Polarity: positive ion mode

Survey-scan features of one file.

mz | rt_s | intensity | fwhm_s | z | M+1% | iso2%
734.138 | 302 | 2.5e1 | 3 | - | - | -
561.171 | 302 | 2.3e1 | 4 | - | - | -
156.965 | 302 | 1.5e1 | 3 | - | - | -
331.089 | 303 | 4.3e1 | 4 | - | - | -
576.137 | 303 | 1.6e1 | 3 | - | - | -
706.314 | 304 | 2.0e1 | 3 | - | - | -
341.146 | 304 | 3.1e1 | 5 | - | - | -
599.139 | 305 | 1.9e1 | 6 | - | - | -
373.137 | 305 | 1.0e1 | 5 | - | - | -
442.229 | 306 | 4.7e1 | 4 | - | - | -
307.104 | 306 | 4.5e1 | 3 | - | - | -
130.968 | 306 | 5.4e1 | 46 | - | - | -
425.200 | 306 | 1.9e1 | 3 | - | - | -
127.037 | 306 | 1.8e1 | 3 | - | - | -
111.985 | 307 | 1.5e1 | 4 | - | - | -
448.175 | 307 | 1.2e1 | 4 | - | - | -
533.176 | 307 | 1.9e1 | 3 | - | - | -
358.272 | 308 | 4.7e1 | 3 | - | - | -
191.145 | 308 | 3.7e1 | 3 | - | - | -
788.229 | 308 | 3.6e1 | 4 | - | - | -
158.004 | 308 | 1.5e1 | 8 | - | - | -
186.958 | 309 | 4.2e1 | 5 | - | - | -
610.303 | 309 | 2.3e1 | 4 | - | - | -
800.173 | 310 | 5.5e1 | 4 | - | - | -
378.243 | 310 | 2.4e1 | 6 | - | - | -
100.511 | 310 | 9.8e0 | 11 | - | - | -
594.266 | 310 | 5.7e1 | 5 | - | - | -
141.961 | 311 | 3.9e1 | 14 | - | - | -
336.183 | 311 | 3.8e1 | 3 | - | - | -
718.305 | 311 | 1.7e1 | 3 | - | - | -
111.981 | 311 | 1.5e1 | 9 | - | - | -
601.182 | 312 | 6.3e1 | 3 | - | - | -
550.251 | 312 | 2.5e1 | 7 | - | - | -
520.195 | 312 | 6.2e1 | 2 | - | - | -
619.242 | 312 | 3.5e1 | 4 | - | - | -
145.933 | 312 | 1.1e1 | 3 | - | - | -
341.143 | 313 | 4.9e1 | 4 | - | - | -
433.113 | 313 | 3.8e1 | 4 | - | - | -
501.168 | 313 | 1.3e1 | 3 | - | - | -
327.129 | 313 | 5.5e1 | 5 | - | - | -
393.195 | 313 | 2.8e1 | 3 | - | - | -
559.154 | 313 | 1.6e1 | 5 | - | - | -
105.035 | 314 | 4.6e1 | 3 | - | - | -
519.196 | 314 | 1.5e1 | 4 | - | - | -
539.258 | 314 | 1.1e1 | 5 | - | - | -
796.309 | 314 | 4.5e1 | 3 | - | - | -
463.132 | 314 | 3.5e1 | 6 | - | - | -
743.257 | 314 | 3.5e1 | 4 | - | - | -
123.047 | 314 | 3.1e1 | 4 | - | - | -
802.248 | 314 | 2.1e1 | 3 | - | - | -
115.969 | 315 | 1.7e1 | 2 | - | - | -
874.175 | 315 | 8.1e0 | 7 | - | - | -
858.180 | 316 | 3.8e1 | 3 | - | - | -
163.041 | 316 | 2.8e1 | 2 | - | - | -
520.233 | 316 | 1.0e1 | 2 | - | - | -
1351.325 | 317 | 5.9e1 | 2 | - | - | -
1010.198 | 317 | 1.5e1 | 4 | - | - | -
843.139 | 317 | 1.2e1 | 5 | - | - | -
112.017 | 317 | 2.1e1 | 27 | - | - | -
525.130 | 318 | 6.0e1 | 4 | - | - | -
757.209 | 318 | 5.4e1 | 4 | - | - | -
1241.396 | 318 | 5.3e1 | 3 | 1 | 65 | -
1531.302 | 318 | 4.8e1 | 4 | 1 | 85 | -
1009.233 | 318 | 3.0e1 | 4 | - | - | -
1033.283 | 318 | 2.7e1 | 2 | - | - | -
1038.677 | 318 | 1.4e1 | 2 | - | - | -
509.131 | 318 | 2.8e1 | 4 | - | - | -
592.060 | 319 | 5.6e1 | 3 | - | - | -
111.981 | 320 | 1.5e1 | 4 | - | - | -
799.174 | 320 | 3.4e1 | 3 | - | - | -
847.200 | 320 | 1.8e1 | 4 | - | - | -
186.958 | 321 | 3.2e1 | 7 | - | - | -
417.252 | 321 | 1.4e1 | 3 | - | - | -
639.199 | 321 | 1.2e1 | 4 | - | - | -
267.065 | 321 | 2.2e1 | 3 | - | - | -
223.136 | 322 | 3.7e1 | 3 | - | - | -
149.136 | 322 | 3.0e1 | 4 | - | - | -
110.020 | 322 | 1.8e1 | 8 | - | - | -
1043.861 | 322 | 1.8e1 | 4 | - | - | -
521.235 | 324 | 1.7e1 | 4 | - | - | -
783.396 | 324 | 1.3e1 | 3 | - | - | -
539.210 | 324 | 9.1e0 | 3 | - | - | -
479.124 | 325 | 2.4e1 | 4 | - | - | -
102.017 | 325 | 1.1e1 | 6 | - | - | -
182.988 | 325 | 1.4e1 | 5 | - | - | -
775.210 | 326 | 5.3e1 | 3 | - | - | -
186.959 | 326 | 4.4e1 | 16 | - | - | -
115.966 | 327 | 1.4e1 | 10 | - | - | -
508.083 | 327 | 2.2e1 | 4 | - | - | -
721.222 | 327 | 2.0e1 | 6 | - | - | -
483.137 | 327 | 1.1e1 | 4 | - | - | -
491.135 | 328 | 5.3e1 | 5 | - | - | -
438.160 | 328 | 9.1e0 | 5 | - | - | -
209.081 | 328 | 1.3e1 | 4 | - | - | -
713.241 | 328 | 8.9e0 | 4 | - | - | -
829.202 | 329 | 2.4e1 | 5 | - | - | -
845.230 | 329 | 1.7e1 | 4 | - | - | -
834.234 | 330 | 3.3e1 | 3 | - | - | -
158.003 | 330 | 2.0e1 | 5 | - | - | -
179.075 | 330 | 9.1e0 | 4 | - | - | -
